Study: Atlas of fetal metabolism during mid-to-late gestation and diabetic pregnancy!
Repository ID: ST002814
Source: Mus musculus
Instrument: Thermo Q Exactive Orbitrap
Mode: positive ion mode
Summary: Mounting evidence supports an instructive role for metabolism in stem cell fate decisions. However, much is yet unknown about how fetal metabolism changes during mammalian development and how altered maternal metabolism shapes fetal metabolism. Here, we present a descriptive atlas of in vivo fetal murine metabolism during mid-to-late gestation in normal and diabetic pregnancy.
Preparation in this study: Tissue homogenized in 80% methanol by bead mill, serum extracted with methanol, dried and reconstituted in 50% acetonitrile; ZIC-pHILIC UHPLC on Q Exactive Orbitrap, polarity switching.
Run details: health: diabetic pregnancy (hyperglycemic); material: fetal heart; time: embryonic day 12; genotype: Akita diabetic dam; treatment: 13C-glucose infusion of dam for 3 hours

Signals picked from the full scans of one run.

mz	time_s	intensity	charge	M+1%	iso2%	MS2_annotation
192.159	117	7.8e8	1	10	-	Triisopropanolamine, C9H21NO3 [M+H]+
174.149	117	8.2e6	1	9	-	C9H20NO2+
88.075	117	2.8e6	-	-	-
215.175	117	1.8e6	-	-	-
256.175	117	1.7e6	-	-	-
193.157	117	1.5e6	-	-	-
239.148	117	1.1e6	-	-	-
226.143	117	5.6e5	-	-	-
285.289	117	5.4e5	-	-	-
290.195	117	4.9e5	-	-	-
218.138	117	4.7e5	-	-	-
216.159	117	3.5e5	-	-	-
210.133	117	3.3e5	-	-	-
243.170	117	3.1e5	-	-	-
201.159	120	1.2e8	1	11	-
184.133	120	9.2e6	1	9	-	C10H18NO2+
256.130	120	5.3e6	-	-	-
195.122	120	3.4e6	-	-	-
160.133	120	2.9e6	-	-	-	C8H18NO2+
223.141	120	2.5e6	-	-	-
247.166	120	1.8e6	-	-	-
301.128	120	1.2e6	-	-	-
310.222	120	1.1e6	-	-	-
212.149	120	1.0e6	-	-	-
202.144	120	1.0e6	-	-	-
391.296	120	8.3e5	-	-	-
142.123	120	8.0e5	-	-	-
402.212	120	6.8e5	-	-	-
244.154	120	5.9e5	-	-	-
202.157	120	5.9e5	-	-	-
687.449	120	4.8e5	-	-	-
138.128	120	4.7e5	-	-	-
285.133	120	4.3e5	-	-	-
139.112	120	4.3e5	-	-	-
204.123	120	3.7e5	-	-	-	C9H18NO4+
166.122	120	3.6e5	-	-	-
304.222	120	3.5e5	-	-	-
260.208	120	3.5e5	-	-	-
121.101	120	3.3e5	-	-	-
186.112	120	3.3e5	-	-	-
167.106	120	3.2e5	-	-	-
227.175	120	3.2e5	-	-	-
302.159	120	2.5e5	-	-	-
200.145	123	1.4e7	-	-	-
171.113	123	1.9e6	1	9	-	C8H15N2O2+
114.092	123	1.2e6	-	-	-
217.171	123	1.1e6	-	-	-
170.117	123	1.0e6	-	-	-
137.081	123	8.7e5	-	-	-
188.128	126	9.5e5	-	-	-
192.133	126	6.5e5	-	-	-
462.297	129	1.0e6	1	24	-
151.096	129	7.4e5	-	-	-
146.117	129	6.0e5	-	-	-	C7H16NO2+
304.260	129	5.2e5	-	-	-
302.245	129	5.2e5	-	-	-
282.335	129	3.8e5	-	-	-
197.093	129	3.7e5	-	-	-
282.309	129	3.3e5	-	-	-
282.244	129	2.6e5	-	-	-
198.052	132	1.3e7	1	5	1	C5H13NO5P+
181.026	132	7.8e6	1	7	-
168.123	132	4.3e5	-	-	-
460.281	132	3.3e5	-	-	-
208.154	135	1.1e6	-	-	-
222.052	135	8.4e5	-	-	-
118.086	135	8.3e5	-	-	-	C5H12NO2+
173.128	135	6.0e5	-	-	-
381.297	138	2.6e5	-	-	-
120.056	141	7.3e5	-	-	-
298.096	141	6.5e5	1	14	-
218.175	144	3.0e5	-	-	-
192.132	147	4.6e5	-	-	-
104.071	150	9.4e5	-	-	-
123.055	154	9.0e6	1	7	-	C6H6N2O [M+H]+
202.180	154	4.8e6	1	12	-
130.086	154	4.1e5	1	7	-	C6H12NO2+
144.982	157	2.1e6	1	5	47
233.915	157	2.5e5	-	-	-
153.066	160	5.4e5	1	7	6
244.263	160	4.8e5	1	15	-
139.050	166	7.2e5	1	7	-
232.154	172	9.2e5	-	-	-
162.149	176	3.9e5	1	8	-
202.107	188	2.9e5	-	-	-
234.077	198	1.1e6	1	7	5
150.112	201	4.5e5	1	6	-
268.104	204	4.3e6	1	12	2	C10H13N5O4 [M+H]+
200.092	204	1.2e6	1	11	-	C9H14NO4+
220.118	208	1.2e7	1	10	1	pantothenic acid, C9H17NO5 [M+H]+
242.100	208	1.2e6	-	-	-	pantothenic acid, C9H17NO5 [M+Na]+
281.295	208	3.2e5	1	17	-
144.065	211	5.6e5	1	12	7
112.062	217	3.7e5	-	-	-
136.062	221	6.9e6	1	6	-
118.086	221	6.7e5	-	-	-
132.066	221	3.9e5	1	8	-	C5H10NO3+
258.170	224	4.9e5	1	13	-
215.139	227	3.0e5	1	10	-
114.066	230	4.3e6	1	4	-
218.138	233	7.9e5	1	24	-
180.032	233	6.7e5	1	5	5	C5H10NO4S+
158.117	233	5.2e5	1	9	-
166.086	240	1.0e7	1	18	1	C9H12NO2+
120.081	240	1.2e6	1	9	-	C8H10N+
241.154	240	6.4e5	1	13	-
184.118	243	7.6e5	1	7	-	C6H18NO5+
164.037	243	2.5e5	-	-	-
189.073	246	7.3e5	1	6	-
137.081	249	5.4e6	1	5	1
154.107	249	1.7e6	1	5	-
88.076	249	5.0e5	-	-	-
298.166	249	2.7e5	1	10	-
159.063	249	2.6e5	-	-	-
119.070	252	4.3e5	1	4	-
281.140	252	2.4e5	1	11	-
88.076	262	5.2e6	1	4	-
362.085	262	8.1e5	1	12	3
144.102	265	1.2e6	1	9	-	C7H14NO2+
133.105	265	1.2e6	1	3	-
137.046	265	9.0e5	1	6	-
228.097	265	3.0e5	1	13	-
262.164	265	2.8e5	1	13	-
209.092	268	1.7e6	1	10	-	Kynurenine, C10H12N2O3 [M+H]+
162.076	268	5.9e5	1	17	10
219.097	268	3.0e5	1	22	14
130.050	268	2.6e5	1	9	-
204.093	271	3.9e5	-	-	-
204.201	271	2.5e5	-	-	-
204.115	274	5.0e5	-	-	-
204.113	274	4.7e5	-	-	-
121.072	277	1.2e6	1	8	-
144.982	277	4.7e5	-	-	-
204.133	277	4.6e5	-	-	-
204.089	277	3.8e5	1	10	-
204.123	281	6.6e7	1	11	8	C9H18NO4+
132.102	281	1.6e7	1	7	-
86.097	281	6.0e5	1	6	-
150.058	284	1.0e7	1	7	5	Methionine, C5H11NO2S [M+H]+
112.051	284	5.9e5	1	7	-
342.311	284	2.5e5	1	28	-
118.099	287	4.4e5	1	7	15
118.120	287	3.0e5	-	-	-
118.086	290	5.8e7	1	5	-
133.032	290	8.4e5	1	6	5
250.051	290	2.5e5	-	-	-
248.149	294	8.7e6	1	12	2	CAR 4:0;O, C11H21NO5 [M+H]+
118.072	294	5.6e5	1	4	-
118.082	294	4.0e5	-	-	-
118.103	294	2.6e5	1	12	-
118.083	297	4.1e5	-	-	-
148.060	297	3.7e5	-	-	-
269.087	297	3.6e5	1	12	-
118.073	297	3.6e5	1	7	-
118.101	300	5.2e5	-	-	-
361.145	300	2.4e5	1	14	12
205.097	303	2.8e6	1	12	-
188.070	303	1.0e6	-	-	-
315.158	303	4.0e5	1	14	-
201.087	303	3.4e5	1	14	-	C8H13N2O4+
118.090	303	3.0e5	1	14	-
114.055	303	2.7e5	-	-	-
350.102	306	2.0e6	1	11	4
332.146	306	2.0e6	1	11	2
132.065	306	2.7e5	-	-	-
405.141	309	1.4e6	1	17	3
139.050	309	1.1e6	1	7	-
434.121	312	1.1e6	1	13	4
371.157	312	5.2e5	1	14	-
645.105	312	4.1e5	1	16	-
623.125	312	3.6e5	1	14	-
201.052	315	2.4e7	1	5	1
401.096	315	5.9e6	1	11	3	C10H27O12P2+
423.078	315	3.6e6	1	11	3
304.115	315	2.6e6	1	10	2
223.034	315	2.1e6	1	5	1
218.078	315	1.4e6	1	5	-
138.055	315	9.0e5	1	7	-	C7H8NO2+
239.008	315	2.6e5	-	-	-
232.094	315	2.5e5	-	-	-
134.117	318	1.1e7	1	6	-	Diisopropanolamine, C6H15NO2 [M+H]+
239.139	318	4.2e5	-	-	-	C12H19N2O3+
190.107	318	2.9e5	-	-	-
116.107	318	2.5e5	-	-	-
212.095	322	2.7e7	1	7	5	C7H18NO4S+
318.131	325	6.5e6	1	10	2
148.097	325	4.8e5	1	6	-
244.092	325	4.1e5	1	10	-
166.107	328	2.5e5	1	7	-
378.132	331	1.0e6	1	18	4
329.173	331	5.5e5	1	12	5
194.084	331	5.1e5	-	-	-
330.130	331	3.0e5	1	10	-
104.071	334	1.4e6	1	5	-
72.081	334	4.9e5	1	6	-
173.092	334	3.0e5	1	8	-
194.102	334	2.7e5	1	8	16
130.086	337	1.3e6	1	8	-	C6H12NO2+
170.092	340	1.8e6	1	7	-	C7H12N3O2+
152.056	340	4.9e5	1	7	-
